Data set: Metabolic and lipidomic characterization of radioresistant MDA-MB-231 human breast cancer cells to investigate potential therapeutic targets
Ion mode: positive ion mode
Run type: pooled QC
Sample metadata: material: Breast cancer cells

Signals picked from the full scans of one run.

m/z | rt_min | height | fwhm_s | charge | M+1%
628.7 | 1.44 | 1.3e4 | 14 | - | -
1019.9 | 1.44 | 1.2e4 | 2 | - | -
592.4 | 1.45 | 2.2e4 | 5 | - | -
815.8 | 1.45 | 2.1e4 | 4 | - | -
703.4 | 1.45 | 2.1e4 | 9 | - | -
734.1 | 1.45 | 1.8e4 | 7 | - | -
1054.5 | 1.45 | 1.7e4 | 4 | - | -
835.1 | 1.45 | 1.7e4 | 7 | 1 | 71
615.4 | 1.45 | 1.7e4 | 2 | - | -
777.3 | 1.45 | 1.4e4 | 3 | - | -
769.2 | 1.45 | 1.4e4 | 3 | - | -
827.3 | 1.45 | 1.4e4 | 2 | - | -
630.4 | 1.45 | 1.2e4 | 2 | - | -
645.1 | 1.45 | 1.1e4 | 1 | - | -
754.6 | 1.45 | 1.1e4 | 2 | - | -
895.4 | 1.45 | 2.2e4 | 12 | - | -
822.6 | 1.45 | 1.9e4 | 10 | 1 | 80
616.1 | 1.45 | 1.7e4 | 6 | - | -
606.5 | 1.45 | 1.4e4 | 4 | - | -
480.7 | 1.45 | 1.4e4 | 3 | - | -
694.1 | 1.45 | 1.4e4 | 2 | - | -
622.7 | 1.45 | 1.3e4 | 7 | - | -
641.8 | 1.45 | 1.3e4 | 3 | - | -
791.5 | 1.45 | 1.3e4 | 2 | - | -
1062.6 | 1.45 | 1.2e4 | 2 | - | -
840.9 | 1.45 | 1.2e4 | 2 | - | -
633.3 | 1.45 | 1.1e4 | 1 | - | -
611.8 | 1.45 | 2.1e4 | 9 | - | -
796.6 | 1.45 | 2.1e4 | 9 | 1 | 81
798.4 | 1.45 | 2.0e4 | 8 | - | -
809.1 | 1.45 | 1.7e4 | 8 | - | -
641.1 | 1.45 | 1.7e4 | 4 | - | -
1086.3 | 1.45 | 1.6e4 | 3 | - | -
1033.4 | 1.45 | 1.4e4 | 3 | - | -
687.0 | 1.45 | 1.4e4 | 3 | - | -
958.1 | 1.45 | 1.2e4 | 1 | - | -
838.4 | 1.45 | 1.2e4 | 2 | - | -
782.4 | 1.45 | 2.4e4 | 2 | - | -
814.3 | 1.45 | 1.6e4 | 5 | - | -
1040.6 | 1.45 | 1.3e4 | 3 | - | -
840.5 | 1.45 | 1.3e4 | 4 | - | -
678.2 | 1.45 | 1.3e4 | 3 | - | -
831.5 | 1.45 | 1.1e4 | 1 | - | -
1026.9 | 1.45 | 1.1e4 | 1 | - | -
986.2 | 1.46 | 2.3e4 | 8 | - | -
612.8 | 1.46 | 2.2e4 | 8 | - | -
532.1 | 1.46 | 2.2e4 | 4 | - | -
706.5 | 1.46 | 2.1e4 | 3 | - | -
835.5 | 1.46 | 1.7e4 | 2 | - | -
590.5 | 1.46 | 1.6e4 | 4 | - | -
1040.3 | 1.46 | 1.6e4 | 6 | 1 | 101
1043.2 | 1.46 | 1.6e4 | 2 | - | -
944.2 | 1.46 | 1.5e4 | 8 | - | -
813.4 | 1.46 | 1.4e4 | 2 | - | -
582.6 | 1.46 | 1.3e4 | 1 | - | -
680.1 | 1.46 | 1.3e4 | 3 | - | -
567.0 | 1.46 | 1.3e4 | 1 | - | -
826.5 | 1.46 | 1.2e4 | 3 | - | -
904.5 | 1.46 | 1.2e4 | 1 | - | -
1038.3 | 1.46 | 1.2e4 | 1 | - | -
1069.4 | 1.46 | 1.1e4 | 3 | - | -
744.4 | 1.46 | 2.3e4 | 2 | - | -
508.6 | 1.46 | 2.1e4 | 7 | - | -
748.5 | 1.46 | 2.1e4 | 6 | - | -
986.3 | 1.46 | 2.0e4 | 7 | 1 | 47
822.0 | 1.46 | 1.8e4 | 8 | - | -
504.5 | 1.46 | 1.8e4 | 7 | - | -
605.9 | 1.46 | 1.2e4 | 3 | - | -
629.9 | 1.46 | 1.2e4 | 1 | - | -
688.0 | 1.46 | 1.2e4 | 1 | - | -
731.1 | 1.46 | 1.2e4 | 1 | - | -
1060.4 | 1.46 | 1.1e4 | 3 | - | -
918.1 | 1.46 | 1.1e4 | 2 | - | -
832.4 | 1.46 | 2.3e4 | 1 | - | -
835.2 | 1.46 | 1.8e4 | 9 | - | -
806.4 | 1.46 | 1.8e4 | 8 | - | -
617.1 | 1.46 | 1.6e4 | 9 | - | -
1073.5 | 1.46 | 1.6e4 | 4 | - | -
1071.9 | 1.46 | 1.5e4 | 4 | 1 | 91
596.3 | 1.46 | 1.5e4 | 1 | - | -
627.7 | 1.46 | 1.4e4 | 5 | - | -
837.4 | 1.46 | 1.4e4 | 0 | - | -
671.7 | 1.46 | 1.3e4 | 4 | - | -
704.0 | 1.46 | 1.3e4 | 1 | - | -
770.5 | 1.46 | 1.2e4 | 3 | - | -
921.6 | 1.46 | 1.1e4 | 1 | - | -
692.5 | 1.46 | 1.1e4 | 3 | - | -
783.6 | 1.46 | 2.4e4 | 7 | - | -
607.2 | 1.46 | 1.8e4 | 7 | - | -
897.9 | 1.46 | 1.6e4 | 2 | - | -
676.1 | 1.46 | 1.6e4 | 2 | - | -
830.3 | 1.46 | 1.4e4 | 2 | - | -
750.4 | 1.46 | 1.4e4 | 1 | - | -
680.3 | 1.46 | 1.2e4 | 1 | - | -
773.0 | 1.46 | 1.1e4 | 1 | - | -
722.2 | 1.46 | 1.1e4 | 5 | - | -
794.4 | 1.46 | 2.3e4 | 2 | - | -
733.2 | 1.46 | 2.2e4 | 2 | - | -
817.6 | 1.46 | 2.1e4 | 1 | - | -
1034.7 | 1.46 | 1.8e4 | 8 | - | -
812.4 | 1.46 | 1.8e4 | 3 | - | -
1026.1 | 1.46 | 1.8e4 | 1 | - | -
590.9 | 1.46 | 1.8e4 | 11 | - | -
811.5 | 1.46 | 1.7e4 | 8 | - | -
766.4 | 1.46 | 1.6e4 | 10 | - | -
591.5 | 1.46 | 1.4e4 | 5 | - | -
1039.9 | 1.46 | 1.3e4 | 3 | - | -
640.5 | 1.46 | 1.3e4 | 3 | - | -
1042.7 | 1.46 | 1.3e4 | 1 | 1 | 92
894.4 | 1.46 | 1.2e4 | 1 | - | -
843.4 | 1.46 | 1.2e4 | 3 | - | -
1098.5 | 1.46 | 1.1e4 | 1 | - | -
1034.4 | 1.47 | 2.3e4 | 1 | - | -
577.5 | 1.47 | 2.0e4 | 9 | - | -
1072.1 | 1.47 | 1.8e4 | 4 | - | -
533.2 | 1.47 | 1.6e4 | 3 | - | -
686.0 | 1.47 | 1.4e4 | 6 | - | -
925.6 | 1.47 | 1.3e4 | 1 | - | -
792.9 | 1.47 | 1.2e4 | 2 | - | -
1028.1 | 1.47 | 1.2e4 | 1 | - | -
829.6 | 1.47 | 1.1e4 | 1 | - | -
1037.8 | 1.47 | 2.1e4 | 6 | - | -
564.3 | 1.47 | 1.8e4 | 3 | - | -
932.2 | 1.47 | 1.4e4 | 1 | - | -
564.5 | 1.47 | 1.4e4 | 1 | - | -
676.4 | 1.47 | 1.4e4 | 2 | - | -
638.3 | 1.47 | 1.2e4 | 1 | - | -
566.8 | 1.47 | 1.2e4 | 2 | - | -
748.1 | 1.47 | 1.7e4 | 1 | - | -
814.1 | 1.47 | 1.6e4 | 1 | - | -
537.2 | 1.47 | 1.4e4 | 7 | - | -
752.4 | 1.47 | 1.2e4 | 3 | - | -
1069.8 | 1.47 | 1.2e4 | 1 | 1 | 85
985.5 | 1.47 | 2.1e4 | 4 | - | -
834.2 | 1.47 | 2.1e4 | 7 | - | -
685.2 | 1.47 | 1.8e4 | 7 | - | -
796.1 | 1.47 | 1.7e4 | 11 | - | -
831.6 | 1.47 | 1.7e4 | 9 | - | -
522.5 | 1.47 | 1.6e4 | 15 | - | -
1041.3 | 1.47 | 1.5e4 | 5 | - | -
1026.3 | 1.47 | 1.5e4 | 3 | 1 | 77
744.5 | 1.47 | 1.4e4 | 1 | - | -
778.3 | 1.47 | 1.4e4 | 3 | - | -
586.1 | 1.47 | 1.3e4 | 10 | - | -
1063.4 | 1.47 | 1.3e4 | 1 | - | -
1057.1 | 1.47 | 1.3e4 | 4 | 1 | 85
702.9 | 1.47 | 1.3e4 | 3 | - | -
705.5 | 1.47 | 1.3e4 | 4 | - | -
630.7 | 1.47 | 1.3e4 | 2 | - | -
600.0 | 1.47 | 1.2e4 | 3 | - | -
763.1 | 1.47 | 1.2e4 | 1 | - | -
844.4 | 1.47 | 1.2e4 | 3 | - | -
609.6 | 1.47 | 2.3e4 | 8 | - | -
721.4 | 1.47 | 2.2e4 | 9 | - | -
532.4 | 1.47 | 2.1e4 | 2 | - | -
504.7 | 1.47 | 2.0e4 | 2 | - | -
775.2 | 1.47 | 1.8e4 | 2 | - | -
623.1 | 1.47 | 1.6e4 | 4 | - | -
827.4 | 1.47 | 1.6e4 | 2 | - | -
1007.4 | 1.47 | 1.5e4 | 3 | - | -
807.1 | 1.47 | 1.2e4 | 1 | - | -
848.2 | 1.47 | 1.2e4 | 2 | 1 | 85
702.4 | 1.47 | 1.2e4 | 3 | - | -
974.5 | 1.47 | 1.2e4 | 1 | - | -
1061.8 | 1.47 | 1.1e4 | 1 | - | -
1045.1 | 1.47 | 1.1e4 | 1 | - | -
1087.9 | 1.47 | 1.1e4 | 1 | - | -
1037.7 | 1.48 | 1.5e4 | 4 | 1 | 84
1168.0 | 1.48 | 1.5e4 | 1 | - | -
575.6 | 1.48 | 1.5e4 | 4 | - | -
687.1 | 1.48 | 1.5e4 | 8 | - | -
597.0 | 1.48 | 1.4e4 | 4 | - | -
750.3 | 1.48 | 1.3e4 | 7 | - | -
983.0 | 1.48 | 1.3e4 | 1 | - | -
1029.2 | 1.48 | 1.2e4 | 2 | - | -
799.0 | 1.48 | 2.3e4 | 10 | - | -
984.9 | 1.48 | 1.9e4 | 1 | - | -
811.6 | 1.48 | 1.8e4 | 11 | - | -
626.1 | 1.48 | 1.6e4 | 5 | - | -
791.1 | 1.48 | 1.6e4 | 4 | - | -
1056.0 | 1.48 | 1.3e4 | 9 | - | -
752.4 | 1.48 | 1.3e4 | 3 | - | -
793.8 | 1.48 | 1.2e4 | 1 | - | -
1058.4 | 1.48 | 1.1e4 | 2 | 1 | 80
724.5 | 1.48 | 1.1e4 | 2 | - | -
837.4 | 1.48 | 1.1e4 | 2 | - | -
576.3 | 1.48 | 2.3e4 | 8 | - | -
808.4 | 1.48 | 1.7e4 | 6 | - | -
614.1 | 1.48 | 1.5e4 | 7 | - | -
632.6 | 1.48 | 1.4e4 | 2 | - | -
597.5 | 1.48 | 1.3e4 | 1 | - | -
735.0 | 1.48 | 1.3e4 | 1 | - | -
838.3 | 1.48 | 1.3e4 | 3 | - | -
584.7 | 1.48 | 1.2e4 | 1 | - | -
1008.8 | 1.48 | 1.9e4 | 2 | - | -
831.0 | 1.48 | 1.8e4 | 6 | - | -
894.9 | 1.48 | 1.7e4 | 4 | - | -
780.3 | 1.48 | 1.6e4 | 2 | - | -
1033.2 | 1.48 | 1.6e4 | 8 | - | -
826.0 | 1.48 | 1.5e4 | 5 | - | -
